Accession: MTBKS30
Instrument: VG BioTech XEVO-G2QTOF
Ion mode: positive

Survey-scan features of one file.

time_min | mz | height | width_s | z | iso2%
0.27 | 97.968 | 3.0e1 | 2 | - | -
0.97 | 72.081 | 7.9e1 | 2 | - | -
1.00 | 118.083 | 4.6e1 | 4 | - | -
1.05 | 84.046 | 1.3e2 | 10 | - | -
1.11 | 84.042 | 1.2e2 | 7 | - | -
1.13 | 82.029 | 1.0e2 | 5 | - | -
1.25 | 144.101 | 2.0e2 | 3 | - | -
1.36 | 82.028 | 6.1e2 | 3 | - | -
1.46 | 246.093 | 1.0e2 | 6 | - | -
1.47 | 84.044 | 6.7e2 | 7 | - | -
1.61 | 160.108 | 2.4e2 | 8 | - | -
1.63 | 160.104 | 1.5e2 | 6 | - | -
1.80 | 94.072 | 2.0e2 | 3 | - | -
1.81 | 121.064 | 7.5e3 | 6 | 1 | -
1.81 | 91.054 | 7.1e2 | 5 | - | -
1.82 | 103.054 | 1.1e3 | 6 | 1 | -
1.82 | 77.038 | 3.9e2 | 5 | - | -
1.83 | 93.070 | 1.3e3 | 4 | - | -
1.83 | 122.066 | 7.1e2 | 6 | - | -
1.96 | 188.092 | 4.6e2 | 4 | - | -
1.96 | 98.060 | 1.3e2 | 3 | - | -
2.05 | 91.057 | 7.3e1 | 3 | - | -
2.06 | 91.053 | 2.7e2 | 3 | - | -
2.07 | 151.074 | 6.4e2 | 4 | - | -
2.20 | 89.039 | 7.4e1 | 2 | - | -
2.20 | 252.144 | 1.7e2 | 3 | - | -
2.21 | 135.043 | 3.1e2 | 1 | - | -
2.22 | 251.139 | 1.3e3 | 5 | - | -
2.22 | 145.027 | 2.5e2 | 3 | - | -
2.22 | 72.082 | 1.6e2 | 3 | - | -
2.22 | 163.039 | 1.1e3 | 4 | 1 | -
2.22 | 117.032 | 1.9e2 | 5 | - | -
2.23 | 234.114 | 1.8e2 | 3 | - | -
2.23 | 72.078 | 5.9e1 | 3 | - | -
2.24 | 89.107 | 2.6e2 | 3 | - | -
2.29 | 120.080 | 2.1e3 | 3 | 1 | -
2.29 | 166.086 | 5.7e2 | 2 | - | -
2.29 | 103.054 | 3.3e2 | 3 | - | -
2.29 | 131.050 | 7.8e1 | 2 | - | -
2.42 | 107.047 | 8.0e1 | 3 | - | -
2.42 | 79.054 | 7.4e1 | 4 | - | -
2.43 | 165.051 | 3.6e1 | 3 | - | -
2.44 | 163.038 | 5.7e3 | 4 | 1 | -
2.44 | 251.139 | 5.0e3 | 4 | 1 | -
2.44 | 145.027 | 1.2e3 | 6 | 1 | -
2.44 | 234.112 | 1.2e3 | 4 | - | -
2.44 | 135.044 | 9.4e2 | 4 | - | -
2.44 | 117.033 | 7.9e2 | 4 | - | -
2.44 | 72.080 | 5.7e2 | 3 | 1 | -
2.45 | 89.107 | 8.9e2 | 3 | - | -
2.45 | 89.038 | 4.2e2 | 3 | - | -
2.45 | 89.040 | 3.5e2 | 3 | - | -
2.46 | 235.106 | 9.7e1 | 3 | - | -
2.46 | 136.046 | 7.4e1 | 4 | - | -
2.47 | 115.085 | 1.0e2 | 2 | - | -
2.47 | 250.192 | 1.5e2 | 1 | - | -
2.49 | 89.103 | 2.5e2 | 2 | - | -
2.50 | 117.030 | 9.0e1 | 5 | - | -
2.55 | 232.100 | 1.0e2 | 5 | - | -
2.55 | 178.047 | 4.0e1 | 4 | - | -
2.57 | 163.041 | 8.8e1 | 3 | - | -
2.70 | 163.038 | 3.0e3 | 5 | 1 | -
2.70 | 145.028 | 1.6e3 | 5 | - | -
2.70 | 135.043 | 1.0e3 | 5 | - | -
2.70 | 117.032 | 1.0e3 | 4 | 1 | -
2.70 | 89.038 | 4.1e2 | 6 | - | -
2.72 | 118.040 | 7.3e1 | 5 | - | -
2.72 | 146.028 | 1.4e2 | 2 | - | -
2.82 | 91.053 | 2.0e2 | 2 | - | -
2.84 | 106.072 | 2.0e2 | 3 | - | -
2.85 | 107.053 | 5.8e1 | 3 | - | -
2.86 | 104.060 | 7.7e1 | 5 | - | -
2.86 | 80.056 | 7.2e1 | 3 | - | -
2.86 | 92.062 | 8.3e1 | 2 | - | -
2.88 | 79.054 | 4.4e2 | 3 | - | -
2.88 | 119.049 | 3.7e1 | 3 | - | -
2.88 | 77.036 | 2.2e2 | 6 | - | -
2.90 | 106.076 | 8.4e1 | 6 | - | -
2.96 | 137.061 | 7.7e1 | 2 | - | -
3.09 | 77.038 | 6.5e1 | 6 | - | -
3.10 | 135.044 | 1.2e3 | 2 | - | -
3.10 | 117.034 | 1.0e3 | 3 | - | -
3.11 | 79.054 | 7.4e1 | 2 | - | -
3.11 | 146.032 | 1.8e2 | 2 | - | -
3.23 | 145.027 | 1.2e3 | 2 | - | -
3.23 | 117.035 | 4.1e2 | 2 | 1 | -
3.35 | 248.093 | 2.2e2 | 5 | - | -
3.39 | 89.035 | 9.1e1 | 2 | - | -
3.39 | 135.042 | 3.7e2 | 3 | - | -
3.40 | 163.038 | 8.5e2 | 5 | - | -
3.40 | 145.026 | 3.2e2 | 3 | - | -
3.40 | 117.034 | 2.4e2 | 2 | - | -
3.50 | 119.050 | 1.2e2 | 3 | - | -
3.61 | 86.096 | 1.0e3 | 6 | 1 | -
3.62 | 235.180 | 1.1e3 | 6 | - | -
3.69 | 177.054 | 4.8e1 | 4 | - | -
3.78 | 133.051 | 2.6e2 | 4 | - | -
3.90 | 129.056 | 1.3e2 | 5 | - | -
3.92 | 303.050 | 7.2e3 | 4 | - | -
3.92 | 145.048 | 7.1e1 | 2 | - | -
3.92 | 465.105 | 1.1e3 | 3 | - | -
3.92 | 612.171 | 4.1e2 | 4 | - | -
3.94 | 147.068 | 8.3e1 | 3 | - | -
3.94 | 449.102 | 6.3e1 | 4 | - | -
3.94 | 85.028 | 1.2e2 | 5 | - | -
4.19 | 129.052 | 1.3e2 | 3 | - | -
4.19 | 287.056 | 5.6e3 | 3 | 1 | -
4.19 | 595.172 | 9.1e2 | 3 | - | -
4.19 | 449.109 | 8.5e2 | 2 | 1 | -
4.19 | 597.178 | 7.3e1 | 3 | - | -
4.20 | 595.163 | 6.4e2 | 4 | - | -
4.21 | 433.110 | 6.4e1 | 4 | - | -
4.48 | 265.159 | 8.2e1 | 2 | - | -
4.52 | 558.302 | 5.5e1 | 2 | - | -
4.53 | 267.184 | 8.1e1 | 3 | - | -
4.62 | 608.290 | 1.8e3 | 4 | 1 | -
4.62 | 171.080 | 4.0e2 | 3 | - | -
4.62 | 169.085 | 3.6e2 | 4 | - | -
4.62 | 405.184 | 7.8e1 | 3 | - | -
4.62 | 123.077 | 6.8e1 | 2 | - | -
4.62 | 211.113 | 4.9e1 | 3 | - | -
4.63 | 422.201 | 4.7e2 | 2 | - | -
4.65 | 261.118 | 3.7e1 | 6 | - | -
4.87 | 592.292 | 1.5e3 | 3 | - | -
4.88 | 293.189 | 7.5e1 | 3 | - | -
4.88 | 122.030 | 5.0e1 | 8 | - | -
4.90 | 574.284 | 9.2e1 | 3 | - | -
4.99 | 171.082 | 6.5e1 | 5 | - | -
5.00 | 606.276 | 9.4e2 | 3 | - | -
5.00 | 169.087 | 4.0e2 | 5 | - | -
5.00 | 122.027 | 3.8e2 | 3 | - | -
5.13 | 423.295 | 1.5e2 | 2 | - | -
5.15 | 253.187 | 3.6e1 | 5 | - | -
5.28 | 107.084 | 3.6e1 | 7 | - | -
5.35 | 547.202 | 1.4e3 | 3 | - | -
5.35 | 431.231 | 1.4e2 | 7 | - | -
5.35 | 529.197 | 1.3e2 | 6 | - | -
5.36 | 529.187 | 1.4e2 | 7 | - | -
5.36 | 413.200 | 9.9e1 | 8 | - | -
5.36 | 125.058 | 7.2e1 | 9 | - | -
5.38 | 467.257 | 3.0e2 | 5 | - | -
5.38 | 547.216 | 1.6e2 | 8 | - | -
5.38 | 432.224 | 4.2e1 | 8 | - | -
5.39 | 1201.459 | 2.9e3 | 7 | - | -
5.39 | 169.085 | 2.4e3 | 14 | 1 | -
5.39 | 583.224 | 1.3e3 | 5 | - | -
5.39 | 504.264 | 5.7e2 | 9 | - | -
5.39 | 1024.541 | 8.1e1 | 5 | - | -
5.40 | 485.254 | 1.1e3 | 10 | - | -
5.40 | 449.236 | 3.0e2 | 9 | - | -
5.40 | 565.204 | 2.8e2 | 6 | - | -
5.40 | 317.177 | 2.5e2 | 9 | - | -
5.40 | 397.127 | 1.8e2 | 9 | - | -
5.40 | 1104.511 | 9.5e1 | 7 | - | -
5.40 | 935.416 | 6.3e1 | 7 | - | -
5.40 | 752.286 | 3.0e1 | 7 | - | -
5.42 | 1122.503 | 3.9e2 | 7 | - | -
5.42 | 1204.463 | 2.6e2 | 6 | - | -
5.43 | 1067.484 | 9.8e1 | 5 | - | -
5.47 | 583.219 | 1.4e3 | 5 | - | -
5.47 | 467.235 | 4.7e2 | 10 | - | -
5.47 | 1184.465 | 8.7e1 | 6 | - | -
5.47 | 585.214 | 7.2e1 | 8 | - | -
5.48 | 337.161 | 1.1e2 | 5 | - | -
5.56 | 107.083 | 6.2e1 | 7 | - | -
5.60 | 125.095 | 1.6e2 | 7 | - | -
5.75 | 107.086 | 9.8e1 | 5 | - | -
5.76 | 123.080 | 4.0e2 | 11 | - | -
5.76 | 125.091 | 1.3e2 | 9 | - | -
5.78 | 265.159 | 2.7e2 | 5 | - | -
5.78 | 531.193 | 2.6e2 | 6 | - | -
5.78 | 123.084 | 1.8e2 | 7 | - | -
5.78 | 532.208 | 1.3e2 | 10 | - | -
5.78 | 433.231 | 1.0e2 | 6 | - | -
5.79 | 567.226 | 2.6e3 | 10 | 1 | -
5.79 | 381.137 | 2.8e2 | 6 | - | -
5.79 | 125.059 | 1.2e2 | 9 | - | -
5.79 | 263.151 | 5.5e1 | 8 | - | -
5.79 | 201.129 | 2.7e1 | 3 | - | -
5.80 | 169.085 | 2.6e3 | 11 | 1 | -
5.80 | 125.096 | 3.5e2 | 7 | - | -
5.80 | 531.213 | 2.4e2 | 13 | - | -
5.80 | 121.064 | 3.7e1 | 5 | - | -
5.80 | 550.204 | 3.5e1 | 9 | - | -
5.84 | 237.126 | 9.7e1 | 7 | - | -
5.84 | 513.195 | 8.1e1 | 9 | - | -
5.84 | 283.168 | 7.2e1 | 7 | - | -
5.84 | 191.105 | 5.7e1 | 9 | - | -
5.85 | 451.250 | 1.4e2 | 7 | - | -
5.85 | 153.092 | 6.0e1 | 9 | - | -
5.87 | 397.217 | 5.2e1 | 7 | - | -
5.88 | 265.164 | 1.1e2 | 6 | - | -
5.89 | 225.128 | 4.3e1 | 10 | - | -
6.02 | 125.096 | 2.1e2 | 5 | - | -
6.04 | 169.085 | 2.5e3 | 6 | 1 | -
6.04 | 485.254 | 2.2e3 | 4 | 1 | -
6.04 | 300.165 | 1.9e2 | 3 | - | -
6.05 | 467.243 | 3.2e2 | 4 | - | -
6.32 | 707.375 | 2.4e2 | 1 | - | -
6.39 | 451.248 | 5.1e2 | 2 | - | -
6.39 | 171.082 | 2.5e1 | 4 | - | -
6.43 | 267.171 | 4.5e1 | 5 | - | -
6.50 | 435.261 | 2.2e2 | 6 | - | -
6.52 | 435.252 | 6.1e2 | 3 | - | -
6.53 | 417.241 | 1.4e2 | 4 | - | -
6.54 | 263.141 | 7.5e1 | 4 | - | -
6.59 | 454.259 | 1.1e2 | 2 | - | -
6.64 | 451.241 | 3.6e2 | 3 | 1 | -
6.65 | 451.251 | 3.5e2 | 3 | - | -
6.70 | 255.209 | 6.8e2 | 5 | - | -
6.71 | 423.288 | 2.1e3 | 4 | 1 | -
6.71 | 169.086 | 1.3e3 | 4 | - | -
6.71 | 406.287 | 2.5e2 | 5 | - | -
6.71 | 125.094 | 2.4e2 | 4 | - | -
6.75 | 133.104 | 1.9e2 | 5 | - | -
6.75 | 173.131 | 4.1e1 | 5 | - | -
6.89 | 435.250 | 3.9e2 | 6 | - | -
6.89 | 151.073 | 8.3e1 | 6 | - | -
6.90 | 973.533 | 3.6e4 | 3 | 1 | 23
6.90 | 283.169 | 1.4e4 | 3 | - | -
6.90 | 433.237 | 8.7e3 | 3 | - | -
6.90 | 265.158 | 6.1e3 | 7 | 1 | -
6.90 | 451.249 | 4.2e3 | 3 | - | -
6.90 | 301.180 | 3.8e3 | 3 | - | -
6.90 | 955.519 | 1.4e3 | 3 | - | -
6.90 | 938.513 | 1.3e3 | 3 | 1 | -
6.90 | 416.231 | 7.7e2 | 3 | - | -
6.90 | 123.080 | 4.9e2 | 2 | - | -
6.90 | 173.094 | 3.5e2 | 6 | - | -
6.90 | 285.177 | 3.4e2 | 3 | - | -
6.90 | 267.169 | 1.5e2 | 7 | - | -
6.90 | 197.096 | 1.2e2 | 6 | - | -
6.90 | 903.494 | 7.8e1 | 2 | - | -
6.90 | 436.238 | 5.1e1 | 7 | - | -
6.92 | 147.119 | 1.4e2 | 5 | - | -
7.10 | 267.172 | 5.6e1 | 6 | - | -
7.21 | 171.079 | 1.5e2 | 7 | - | -
7.22 | 291.173 | 1.5e2 | 6 | - | -
7.22 | 415.218 | 1.3e2 | 7 | - | -
7.22 | 237.127 | 1.3e2 | 5 | - | -
7.23 | 433.238 | 2.2e3 | 5 | - | -
7.23 | 415.225 | 5.1e2 | 4 | - | -
7.23 | 263.139 | 2.8e2 | 5 | - | -
7.26 | 109.101 | 8.0e1 | 6 | - | -
7.27 | 289.166 | 4.9e1 | 5 | - | -
7.27 | 369.225 | 3.8e1 | 6 | - | -
7.39 | 265.158 | 4.7e2 | 5 | - | -
7.39 | 211.111 | 2.0e2 | 5 | - | -
7.40 | 435.253 | 1.7e3 | 5 | - | -
7.40 | 265.163 | 2.7e2 | 7 | - | -
7.40 | 171.081 | 1.2e2 | 8 | - | -
7.41 | 293.192 | 9.9e1 | 6 | - | -
7.43 | 266.164 | 9.6e1 | 4 | - | -
7.56 | 498.291 | 5.2e1 | 1 | - | -
7.57 | 480.269 | 6.1e1 | 2 | - | -
7.59 | 265.152 | 1.1e2 | 4 | - | -
7.60 | 497.265 | 3.8e2 | 3 | 1 | -
7.60 | 497.272 | 2.1e2 | 1 | - | -
7.77 | 171.081 | 9.7e1 | 1 | - | -
7.78 | 433.241 | 1.0e2 | 3 | - | -
7.98 | 941.535 | 9.4e2 | 3 | - | -
7.98 | 285.186 | 4.4e2 | 3 | - | -
8.13 | 449.227 | 2.9e2 | 3 | - | -
8.13 | 171.078 | 1.4e2 | 4 | - | -
8.16 | 265.160 | 2.0e2 | 3 | - | -
8.41 | 353.275 | 1.1e2 | 3 | - | -
8.53 | 184.073 | 5.9e3 | 4 | 1 | -
8.53 | 518.326 | 3.6e3 | 4 | - | -
8.54 | 501.315 | 1.0e2 | 4 | - | -
8.54 | 86.093 | 1.6e2 | 4 | - | -
8.56 | 125.003 | 1.9e2 | 4 | - | -
8.57 | 86.099 | 9.8e1 | 2 | - | -
8.70 | 518.324 | 9.0e2 | 4 | 1 | -
8.70 | 104.106 | 1.7e2 | 3 | - | -
8.70 | 519.341 | 1.2e2 | 2 | - | -
8.71 | 184.073 | 4.3e2 | 5 | - | -
8.71 | 520.329 | 9.3e1 | 2 | - | -
8.75 | 104.109 | 8.1e1 | 1 | - | -
9.06 | 81.070 | 3.5e1 | 1 | - | -
9.14 | 184.073 | 7.3e3 | 5 | 1 | -
9.14 | 520.340 | 5.0e3 | 5 | 1 | -
9.15 | 185.081 | 2.5e2 | 4 | - | -
9.15 | 86.097 | 1.9e2 | 5 | - | -
9.15 | 104.107 | 1.2e2 | 4 | - | -
9.15 | 522.356 | 7.8e1 | 1 | - | -
9.15 | 86.094 | 2.8e2 | 3 | - | -
9.15 | 124.999 | 2.7e2 | 4 | - | -
9.15 | 503.330 | 8.9e1 | 4 | - | -
9.15 | 503.346 | 5.4e1 | 4 | - | -
9.30 | 184.072 | 5.8e2 | 5 | - | -
9.32 | 503.326 | 4.7e1 | 1 | - | -
9.32 | 520.342 | 9.3e2 | 3 | 1 | -
9.32 | 520.322 | 1.8e2 | 2 | - | -
9.33 | 185.076 | 1.2e2 | 1 | - | -
9.34 | 104.106 | 3.1e2 | 4 | - | -
9.34 | 124.995 | 5.5e1 | 2 | - | -
10.17 | 111.018 | 4.8e1 | 4 | - | -
10.79 | 606.247 | 4.0e2 | 2 | - | -
10.79 | 547.233 | 2.9e2 | 1 | - | -
10.79 | 609.266 | 2.3e2 | 5 | - | -
10.79 | 548.242 | 2.2e2 | 2 | - | -
10.79 | 519.233 | 1.3e2 | 2 | - | -
10.81 | 608.257 | 1.2e3 | 3 | - | -
10.81 | 580.266 | 1.0e2 | 1 | - | -
10.81 | 547.239 | 3.5e2 | 2 | - | -
10.81 | 474.207 | 9.5e1 | 1 | - | -
10.81 | 606.256 | 4.1e2 | 3 | - | -
10.81 | 473.193 | 1.3e2 | 2 | - | -
10.81 | 447.197 | 3.5e1 | 2 | - | -
10.81 | 519.200 | 2.5e1 | 1 | - | -
10.81 | 607.256 | 2.7e3 | 4 | - | -
10.81 | 548.234 | 1.2e2 | 1 | - | -
10.82 | 519.242 | 1.1e2 | 7 | - | -
10.82 | 491.225 | 6.3e1 | 2 | - | -
10.82 | 448.226 | 5.0e1 | 2 | - | -
10.82 | 504.215 | 2.9e1 | 1 | - | -
10.83 | 579.260 | 1.4e2 | 2 | - | -
10.84 | 475.201 | 5.3e1 | 1 | - | -
10.86 | 608.264 | 3.9e2 | 4 | - | -
10.89 | 475.217 | 1.1e2 | 4 | - | -
10.89 | 447.213 | 5.2e1 | 3 | - | -
10.90 | 547.229 | 3.7e2 | 4 | - | -
10.90 | 548.223 | 6.9e1 | 4 | - | -
10.90 | 610.272 | 4.9e1 | 5 | - | -
10.91 | 609.243 | 3.5e1 | 4 | - | -
10.95 | 457.371 | 4.2e2 | 3 | - | -
10.95 | 147.117 | 1.2e2 | 3 | - | -
10.96 | 475.377 | 9.5e2 | 3 | 1 | -
10.96 | 178.166 | 7.1e1 | 5 | - | -
10.96 | 95.084 | 5.4e1 | 5 | - | -
10.96 | 127.074 | 2.4e1 | 3 | - | -
11.04 | 499.198 | 5.5e1 | 3 | - | -
11.06 | 591.263 | 4.1e2 | 2 | - | -
11.06 | 531.243 | 3.1e2 | 2 | - | -
11.06 | 549.242 | 8.9e1 | 3 | - | -
11.06 | 477.238 | 8.6e1 | 2 | - | -
11.07 | 550.251 | 1.1e2 | 3 | - | -
11.09 | 488.228 | 9.1e1 | 7 | - | -
11.10 | 621.273 | 2.2e4 | 3 | 1 | 12
11.10 | 561.252 | 3.7e3 | 6 | 1 | 11
11.10 | 533.250 | 1.0e3 | 6 | - | -
11.10 | 488.217 | 1.3e2 | 5 | - | -
11.10 | 501.218 | 1.1e2 | 6 | - | -
11.10 | 489.236 | 6.3e1 | 6 | - | -
11.11 | 476.214 | 1.1e2 | 4 | - | -
11.17 | 476.239 | 1.5e2 | 6 | - | -
11.17 | 477.245 | 9.3e1 | 8 | - | -
11.18 | 593.276 | 5.3e4 | 4 | 1 | 9
11.18 | 533.255 | 6.9e3 | 3 | 1 | 6
11.18 | 592.267 | 2.1e3 | 3 | - | -
11.18 | 461.233 | 1.5e3 | 4 | - | -
11.18 | 460.226 | 1.3e3 | 3 | - | -
11.18 | 447.222 | 3.4e2 | 3 | - | -
11.18 | 492.253 | 2.5e2 | 4 | - | -
11.18 | 591.268 | 1.7e2 | 3 | - | -
11.18 | 536.261 | 8.1e1 | 5 | - | -
11.20 | 431.185 | 4.1e2 | 3 | - | -
11.20 | 459.231 | 1.9e2 | 6 | - | -
11.20 | 446.218 | 1.8e2 | 2 | - | -
11.20 | 487.232 | 8.4e1 | 5 | - | -
11.20 | 504.243 | 8.1e1 | 3 | - | -
11.21 | 505.262 | 1.2e2 | 10 | - | -
11.32 | 564.263 | 6.9e1 | 7 | - | -
11.35 | 564.271 | 8.0e1 | 6 | - | -
11.41 | 446.211 | 1.6e2 | 5 | - | -
11.41 | 515.248 | 1.6e2 | 7 | - | -
11.42 | 607.292 | 4.7e4 | 3 | - | -
11.42 | 606.285 | 7.7e2 | 3 | - | -
11.42 | 473.235 | 2.0e2 | 8 | - | -
11.42 | 575.270 | 1.8e2 | 6 | - | -
11.42 | 519.279 | 1.3e2 | 4 | - | -
11.43 | 610.276 | 9.5e1 | 4 | - | -
11.43 | 493.270 | 5.9e1 | 4 | - | -
11.46 | 519.233 | 1.2e2 | 4 | - | -
11.57 | 608.307 | 2.0e2 | 3 | 1 | -
11.71 | 124.110 | 1.9e2 | 7 | - | -
11.73 | 226.179 | 4.2e1 | 10 | - | -
11.83 | 224.165 | 2.1e2 | 13 | - | -
11.85 | 93.069 | 3.7e1 | 17 | - | -
11.92 | 338.341 | 6.1e2 | 3 | - | -
12.07 | 93.069 | 7.2e1 | 3 | - | -
12.46 | 124.108 | 1.2e2 | 7 | - | -
12.54 | 226.177 | 8.9e1 | 6 | - | -
12.59 | 124.110 | 1.2e2 | 8 | - | -
12.61 | 224.165 | 3.0e2 | 7 | - | -
12.65 | 93.067 | 8.6e1 | 2 | - | -
13.13 | 97.969 | 4.0e1 | 9 | - | -
13.19 | 141.959 | 2.8e1 | 7 | - | -
13.54 | 97.967 | 5.5e1 | 3 | - | -
14.07 | 97.967 | 4.6e1 | 5 | - | -
14.95 | 97.969 | 2.5e1 | 2 | - | -
